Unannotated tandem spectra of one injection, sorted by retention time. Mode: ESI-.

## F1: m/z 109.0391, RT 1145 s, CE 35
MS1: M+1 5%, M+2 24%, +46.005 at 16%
MZ, RelativeIntensity
67.017, 100
66.928, 74
53.275, 74
67.139, 71
52.647, 69

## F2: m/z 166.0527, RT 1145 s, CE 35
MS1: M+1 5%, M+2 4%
MZ, RelativeIntensity
166.053, 100
79.956, 35
80.964, 3

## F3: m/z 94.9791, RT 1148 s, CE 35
MZ, RelativeIntensity
76.968, 100
94.979, 47

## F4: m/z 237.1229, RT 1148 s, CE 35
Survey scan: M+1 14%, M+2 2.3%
MZ, RelativeIntensity
237.123, 100
193.133, 11
161.986, 3
92.869, 3

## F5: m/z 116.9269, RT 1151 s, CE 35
MZ, RelativeIntensity
116.927, 100
99.924, 20
73.028, 1
90.970, 1

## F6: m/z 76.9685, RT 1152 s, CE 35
MZ, RelativeIntensity
76.968, 100
58.970, 3
59.966, 1

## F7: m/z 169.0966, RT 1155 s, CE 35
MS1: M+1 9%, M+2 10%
MZ, RelativeIntensity
169.097, 100
71.012, 5
125.096, 5
94.991, 4

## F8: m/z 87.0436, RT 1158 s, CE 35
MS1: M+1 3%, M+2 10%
MZ, RelativeIntensity
87.044, 100
82.092, 5
60.898, 5
63.926, 4

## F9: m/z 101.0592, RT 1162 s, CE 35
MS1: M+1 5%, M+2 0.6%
MZ, RelativeIntensity
101.059, 100
74.992, 19
56.994, 8
60.991, 6
71.973, 2
76.998, 2
59.918, 1

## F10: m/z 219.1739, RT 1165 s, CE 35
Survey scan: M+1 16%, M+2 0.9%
MZ, RelativeIntensity
219.174, 100
83.877, 1
151.117, 1
60.983, 1

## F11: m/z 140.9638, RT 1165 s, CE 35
MZ, RelativeIntensity
74.992, 100
56.994, 5

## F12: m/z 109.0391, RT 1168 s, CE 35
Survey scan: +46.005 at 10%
MZ, RelativeIntensity
73.097, 100
83.690, 96
79.661, 89
77.986, 89
73.141, 85
68.701, 84
67.272, 83

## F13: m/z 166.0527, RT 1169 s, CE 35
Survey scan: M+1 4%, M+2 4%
MZ, RelativeIntensity
166.053, 100
79.956, 35
80.964, 3

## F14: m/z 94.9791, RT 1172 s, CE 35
MZ, RelativeIntensity
76.968, 100
94.979, 47

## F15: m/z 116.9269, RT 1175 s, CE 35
MZ, RelativeIntensity
116.927, 100
99.924, 22

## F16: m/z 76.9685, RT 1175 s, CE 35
MZ, RelativeIntensity
76.968, 100
58.970, 4
59.966, 1

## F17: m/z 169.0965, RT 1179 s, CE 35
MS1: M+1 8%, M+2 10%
MZ, RelativeIntensity
169.097, 100
125.095, 6
72.073, 3

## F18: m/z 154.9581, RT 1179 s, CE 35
MZ, RelativeIntensity
154.958, 100
136.947, 6
57.015, 1
52.061, 1

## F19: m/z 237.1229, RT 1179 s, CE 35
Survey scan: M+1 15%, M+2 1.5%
MZ, RelativeIntensity
237.123, 100
193.133, 14
128.914, 3

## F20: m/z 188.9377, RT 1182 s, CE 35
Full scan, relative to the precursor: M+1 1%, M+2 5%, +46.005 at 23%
MZ, RelativeIntensity
188.938, 100
56.994, 56
114.963, 34
148.960, 20
59.984, 10
82.973, 6
139.936, 6
99.041, 5
59.887, 4
51.024, 4

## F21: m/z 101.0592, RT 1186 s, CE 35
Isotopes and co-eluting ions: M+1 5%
MZ, RelativeIntensity
101.059, 100
74.992, 20
56.994, 8
60.991, 4
61.040, 2
60.996, 2

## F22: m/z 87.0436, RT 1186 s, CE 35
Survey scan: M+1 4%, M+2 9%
MZ, RelativeIntensity
87.044, 100
74.703, 5
54.694, 4
63.290, 4

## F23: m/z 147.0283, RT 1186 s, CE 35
MZ, RelativeIntensity
61.987, 100
147.028, 34
61.989, 19
109.910, 19
75.088, 18
120.969, 15
116.990, 15

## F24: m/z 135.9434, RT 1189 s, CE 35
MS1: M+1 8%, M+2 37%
MZ, RelativeIntensity
109.940, 100
135.943, 73

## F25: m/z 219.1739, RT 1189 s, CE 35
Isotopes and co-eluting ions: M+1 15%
MZ, RelativeIntensity
219.174, 100
67.938, 1
106.025, 1
179.838, 1
85.991, 1
51.933, 1

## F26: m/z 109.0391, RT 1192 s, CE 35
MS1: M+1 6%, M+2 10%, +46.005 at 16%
MZ, RelativeIntensity
83.049, 100
65.547, 99
77.856, 99

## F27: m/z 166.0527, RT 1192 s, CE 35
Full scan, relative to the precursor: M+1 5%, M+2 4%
MZ, RelativeIntensity
166.053, 100
79.956, 36
80.964, 3

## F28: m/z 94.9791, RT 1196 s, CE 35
MZ, RelativeIntensity
76.968, 100
94.979, 48

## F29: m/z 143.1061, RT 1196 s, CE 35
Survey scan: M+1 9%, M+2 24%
MZ, RelativeIntensity
143.106, 100
76.990, 25
99.044, 14
125.058, 7
126.038, 5
74.992, 5

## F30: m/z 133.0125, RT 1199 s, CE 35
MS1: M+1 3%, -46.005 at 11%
MZ, RelativeIntensity
115.002, 100
71.012, 43
133.013, 41
72.991, 6
89.023, 4

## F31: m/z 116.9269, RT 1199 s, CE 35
MZ, RelativeIntensity
116.927, 100
99.924, 21
73.028, 1
90.970, 1

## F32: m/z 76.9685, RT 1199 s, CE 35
MZ, RelativeIntensity
76.968, 100
58.970, 4
59.966, 1

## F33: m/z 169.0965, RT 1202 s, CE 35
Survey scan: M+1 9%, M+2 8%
MZ, RelativeIntensity
169.097, 100
125.095, 9
71.012, 8
92.005, 4
75.896, 4
69.039, 4

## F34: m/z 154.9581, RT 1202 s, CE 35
MZ, RelativeIntensity
154.958, 100
136.948, 7
76.968, 2
136.957, 1

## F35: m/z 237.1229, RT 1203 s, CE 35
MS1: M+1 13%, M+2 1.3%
MZ, RelativeIntensity
237.123, 100
193.133, 11
121.123, 3
109.844, 3
54.918, 3

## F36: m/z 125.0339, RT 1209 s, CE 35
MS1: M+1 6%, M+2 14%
MZ, RelativeIntensity
125.034, 100
59.020, 11

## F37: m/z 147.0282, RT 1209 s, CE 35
MZ, RelativeIntensity
61.987, 100
147.028, 57
129.018, 39
85.028, 26
60.997, 22
106.075, 22
62.006, 18

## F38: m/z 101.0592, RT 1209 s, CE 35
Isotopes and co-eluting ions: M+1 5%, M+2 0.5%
MZ, RelativeIntensity
101.059, 100
74.992, 21
56.994, 6
60.991, 4

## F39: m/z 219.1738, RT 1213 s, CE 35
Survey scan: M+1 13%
MZ, RelativeIntensity
219.174, 100
122.696, 1

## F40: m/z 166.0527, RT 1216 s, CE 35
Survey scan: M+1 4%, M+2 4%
MZ, RelativeIntensity
166.053, 100
79.956, 34
80.964, 3

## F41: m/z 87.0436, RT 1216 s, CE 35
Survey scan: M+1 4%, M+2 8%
MZ, RelativeIntensity
87.044, 100
65.854, 4
73.207, 4
75.140, 4
53.436, 3

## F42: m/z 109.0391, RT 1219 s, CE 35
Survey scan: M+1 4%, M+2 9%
MZ, RelativeIntensity
78.733, 100
65.322, 84
104.276, 73
53.735, 69
55.649, 68
53.733, 58

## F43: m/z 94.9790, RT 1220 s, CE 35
MZ, RelativeIntensity
76.968, 100
94.979, 46

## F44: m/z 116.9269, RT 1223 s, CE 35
MZ, RelativeIntensity
116.927, 100
99.924, 20
73.028, 1
90.970, 1

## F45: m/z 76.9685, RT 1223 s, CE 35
MZ, RelativeIntensity
76.968, 100
58.970, 4
59.966, 1

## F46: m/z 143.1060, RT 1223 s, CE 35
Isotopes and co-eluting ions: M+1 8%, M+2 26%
MZ, RelativeIntensity
143.106, 100
76.990, 38
99.043, 14
74.026, 6

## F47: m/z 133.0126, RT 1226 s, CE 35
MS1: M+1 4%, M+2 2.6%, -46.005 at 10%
MZ, RelativeIntensity
115.002, 100
71.012, 45
133.013, 35
89.023, 11
72.991, 10

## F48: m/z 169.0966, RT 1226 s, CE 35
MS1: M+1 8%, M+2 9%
MZ, RelativeIntensity
169.097, 100
125.096, 8
94.992, 6
71.012, 4
64.906, 3

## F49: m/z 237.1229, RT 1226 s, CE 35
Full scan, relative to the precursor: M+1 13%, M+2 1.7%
MZ, RelativeIntensity
237.123, 100
193.133, 15
85.365, 3
62.799, 3
81.802, 3
79.731, 3
63.676, 3
62.198, 3
70.208, 3
66.506, 2

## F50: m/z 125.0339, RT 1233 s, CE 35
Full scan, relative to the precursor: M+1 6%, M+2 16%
MZ, RelativeIntensity
125.034, 100
84.969, 13
122.975, 13

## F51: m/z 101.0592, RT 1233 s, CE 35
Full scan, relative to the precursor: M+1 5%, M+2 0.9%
MZ, RelativeIntensity
101.059, 100
74.992, 21
56.994, 6
60.991, 6
50.962, 2
77.880, 2

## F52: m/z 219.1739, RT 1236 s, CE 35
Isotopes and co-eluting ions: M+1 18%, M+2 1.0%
MZ, RelativeIntensity
219.174, 100
167.885, 1
57.939, 1

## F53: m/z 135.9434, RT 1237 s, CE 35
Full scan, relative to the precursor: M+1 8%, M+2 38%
MZ, RelativeIntensity
109.940, 100
135.943, 69

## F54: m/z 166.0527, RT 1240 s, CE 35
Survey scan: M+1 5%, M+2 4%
MZ, RelativeIntensity
166.053, 100
79.956, 35
80.964, 3

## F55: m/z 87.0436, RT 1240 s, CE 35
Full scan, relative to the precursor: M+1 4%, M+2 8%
MZ, RelativeIntensity
87.044, 100
51.605, 4
57.361, 4
53.550, 4

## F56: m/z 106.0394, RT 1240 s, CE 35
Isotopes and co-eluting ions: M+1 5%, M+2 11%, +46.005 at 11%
MZ, RelativeIntensity
106.039, 100
87.924, 13
65.013, 8
64.018, 7
75.933, 5

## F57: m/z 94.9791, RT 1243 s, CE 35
MZ, RelativeIntensity
76.968, 100
94.979, 49

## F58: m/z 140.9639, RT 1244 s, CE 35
MZ, RelativeIntensity
74.992, 100
140.964, 5

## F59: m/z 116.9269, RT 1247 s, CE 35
MZ, RelativeIntensity
116.927, 100
99.924, 21
73.028, 2
90.970, 1

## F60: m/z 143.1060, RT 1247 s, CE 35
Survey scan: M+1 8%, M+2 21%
MZ, RelativeIntensity
143.106, 100
76.990, 32
99.044, 10
110.938, 6
115.038, 5
60.946, 4
53.986, 4

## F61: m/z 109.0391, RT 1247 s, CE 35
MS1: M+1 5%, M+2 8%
MZ, RelativeIntensity
67.029, 100
109.039, 98
82.028, 38
90.922, 37

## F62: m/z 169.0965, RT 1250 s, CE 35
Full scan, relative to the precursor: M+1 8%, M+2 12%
MZ, RelativeIntensity
169.097, 100
71.012, 6
125.096, 4
94.991, 3
57.891, 3

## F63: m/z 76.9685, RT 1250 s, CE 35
MZ, RelativeIntensity
76.968, 100
58.970, 4
59.966, 1

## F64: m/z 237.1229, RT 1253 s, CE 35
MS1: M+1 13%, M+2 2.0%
MZ, RelativeIntensity
237.123, 100
193.133, 15
125.065, 3
144.131, 3
207.828, 3
78.033, 3
118.966, 3
116.082, 3
136.852, 3
64.924, 2

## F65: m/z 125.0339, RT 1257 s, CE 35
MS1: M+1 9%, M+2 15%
MZ, RelativeIntensity
125.034, 100
95.234, 11
110.733, 9
57.194, 8
63.352, 8

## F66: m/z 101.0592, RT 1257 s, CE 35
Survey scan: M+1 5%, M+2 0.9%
MZ, RelativeIntensity
101.059, 100
74.992, 26
56.994, 8
60.991, 6
77.956, 2
63.027, 2
68.914, 2
76.045, 2

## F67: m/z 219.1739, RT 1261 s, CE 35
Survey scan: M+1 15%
MZ, RelativeIntensity
219.174, 100
130.446, 1
165.777, 1
130.140, 1
133.887, 1

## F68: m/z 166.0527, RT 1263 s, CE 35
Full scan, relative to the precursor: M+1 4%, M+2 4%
MZ, RelativeIntensity
166.053, 100
79.956, 36
80.964, 3

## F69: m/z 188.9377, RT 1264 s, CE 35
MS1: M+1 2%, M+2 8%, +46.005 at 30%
MZ, RelativeIntensity
188.938, 100
56.994, 45
114.963, 42
148.960, 35
59.984, 10
139.936, 6
82.973, 6
51.901, 4

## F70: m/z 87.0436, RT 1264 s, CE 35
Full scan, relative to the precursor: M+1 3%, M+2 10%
MZ, RelativeIntensity
87.043, 100
74.586, 4

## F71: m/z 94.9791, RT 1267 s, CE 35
MZ, RelativeIntensity
76.968, 100
94.979, 45

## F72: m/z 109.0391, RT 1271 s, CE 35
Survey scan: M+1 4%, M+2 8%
MZ, RelativeIntensity
68.013, 100
103.901, 49
101.921, 48
67.017, 45
62.887, 37

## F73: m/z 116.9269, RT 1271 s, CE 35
MZ, RelativeIntensity
116.927, 100
99.924, 21
73.028, 2
90.970, 1

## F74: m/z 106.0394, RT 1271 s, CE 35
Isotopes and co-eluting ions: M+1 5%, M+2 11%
MZ, RelativeIntensity
106.039, 100
64.018, 13
65.013, 11
87.924, 8

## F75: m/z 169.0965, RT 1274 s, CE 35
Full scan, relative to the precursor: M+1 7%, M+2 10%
MZ, RelativeIntensity
169.097, 100
71.012, 5
125.096, 5
94.991, 4
148.043, 4
82.028, 3

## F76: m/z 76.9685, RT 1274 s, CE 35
MZ, RelativeIntensity
76.968, 100
58.970, 5
59.966, 1

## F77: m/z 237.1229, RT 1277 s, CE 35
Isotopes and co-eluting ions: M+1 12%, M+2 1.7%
MZ, RelativeIntensity
237.123, 100
193.133, 17

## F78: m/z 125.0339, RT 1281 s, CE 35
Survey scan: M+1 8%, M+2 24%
MZ, RelativeIntensity
125.034, 100
118.566, 10
64.542, 9
78.197, 9
82.820, 8
57.324, 8
72.338, 8

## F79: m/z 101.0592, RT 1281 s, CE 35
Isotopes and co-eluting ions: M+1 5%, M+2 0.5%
MZ, RelativeIntensity
101.059, 100
74.992, 20
56.994, 7
60.992, 3
71.012, 2
85.115, 2
73.080, 1

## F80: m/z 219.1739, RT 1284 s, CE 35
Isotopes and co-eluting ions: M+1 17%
MZ, RelativeIntensity
219.174, 100
151.041, 1

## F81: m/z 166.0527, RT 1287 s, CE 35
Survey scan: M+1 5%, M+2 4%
MZ, RelativeIntensity
166.053, 100
79.956, 37
80.964, 3

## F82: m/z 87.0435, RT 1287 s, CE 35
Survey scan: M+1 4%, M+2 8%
MZ, RelativeIntensity
87.044, 100
68.262, 5
58.184, 5
51.356, 5
50.221, 5
66.897, 5
54.697, 4

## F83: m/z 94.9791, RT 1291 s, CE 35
MZ, RelativeIntensity
76.968, 100
94.979, 48

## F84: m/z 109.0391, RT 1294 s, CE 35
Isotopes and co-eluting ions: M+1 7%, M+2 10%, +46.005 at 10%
MZ, RelativeIntensity
68.013, 100
59.811, 56
67.874, 53
74.455, 51
57.845, 51

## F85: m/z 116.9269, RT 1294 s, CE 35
MZ, RelativeIntensity
116.927, 100
99.924, 21
73.028, 2
90.970, 1

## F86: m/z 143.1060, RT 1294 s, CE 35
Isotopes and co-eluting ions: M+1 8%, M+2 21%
MZ, RelativeIntensity
143.106, 100
76.990, 36
99.044, 10

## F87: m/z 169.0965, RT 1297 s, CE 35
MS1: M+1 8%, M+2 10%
MZ, RelativeIntensity
169.097, 100
94.992, 6
71.012, 5
146.130, 3
125.096, 3
163.819, 3
56.085, 3

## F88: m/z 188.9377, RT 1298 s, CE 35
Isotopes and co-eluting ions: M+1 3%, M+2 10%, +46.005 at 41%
MZ, RelativeIntensity
188.938, 100
148.960, 57
114.963, 49
56.994, 47
59.984, 14
131.077, 9
119.074, 8
85.097, 8
61.978, 7

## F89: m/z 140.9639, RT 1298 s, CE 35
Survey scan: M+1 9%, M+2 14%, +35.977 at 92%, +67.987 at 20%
MZ, RelativeIntensity
74.992, 100

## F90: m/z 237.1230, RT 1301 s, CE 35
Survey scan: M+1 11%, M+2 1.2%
MZ, RelativeIntensity
237.123, 100
193.133, 13
129.918, 3
233.168, 3
147.917, 3
148.980, 3

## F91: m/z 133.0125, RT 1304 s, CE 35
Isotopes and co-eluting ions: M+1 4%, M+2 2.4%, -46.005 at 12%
MZ, RelativeIntensity
115.002, 100
133.013, 40
71.012, 34
72.991, 9
89.022, 5

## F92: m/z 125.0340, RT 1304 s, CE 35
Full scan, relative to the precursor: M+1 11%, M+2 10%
MZ, RelativeIntensity
125.034, 100
64.759, 9
122.568, 9
72.274, 8

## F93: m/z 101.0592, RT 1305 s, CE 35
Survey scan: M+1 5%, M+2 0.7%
MZ, RelativeIntensity
101.059, 100
74.992, 21
56.994, 8
60.992, 3
89.978, 2

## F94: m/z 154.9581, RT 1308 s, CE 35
MZ, RelativeIntensity
154.958, 100
136.947, 6

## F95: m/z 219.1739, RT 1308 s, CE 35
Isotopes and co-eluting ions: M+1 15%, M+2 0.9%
MZ, RelativeIntensity
219.174, 100
181.849, 1
68.017, 1
62.976, 1
55.057, 1

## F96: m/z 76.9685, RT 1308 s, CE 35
MZ, RelativeIntensity
76.968, 100
58.970, 4
59.966, 1

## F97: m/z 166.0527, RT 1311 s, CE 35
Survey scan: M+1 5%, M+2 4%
MZ, RelativeIntensity
166.053, 100
79.956, 36
80.964, 3

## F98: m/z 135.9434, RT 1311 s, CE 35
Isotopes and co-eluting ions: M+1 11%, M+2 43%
MZ, RelativeIntensity
109.940, 100
135.943, 76

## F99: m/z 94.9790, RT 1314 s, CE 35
MZ, RelativeIntensity
76.968, 100
94.979, 47

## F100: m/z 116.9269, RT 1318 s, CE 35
MZ, RelativeIntensity
116.927, 100
99.924, 20
73.028, 2
90.970, 1

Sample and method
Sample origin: Homo sapiens
Mass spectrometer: Thermo Q Exactive Orbitrap
Treatment: IL-2 and IL-15 stimulation
Material: primary NK cells from blood
Time: day 3
Study: Primary human and mouse NK cell metabolomics
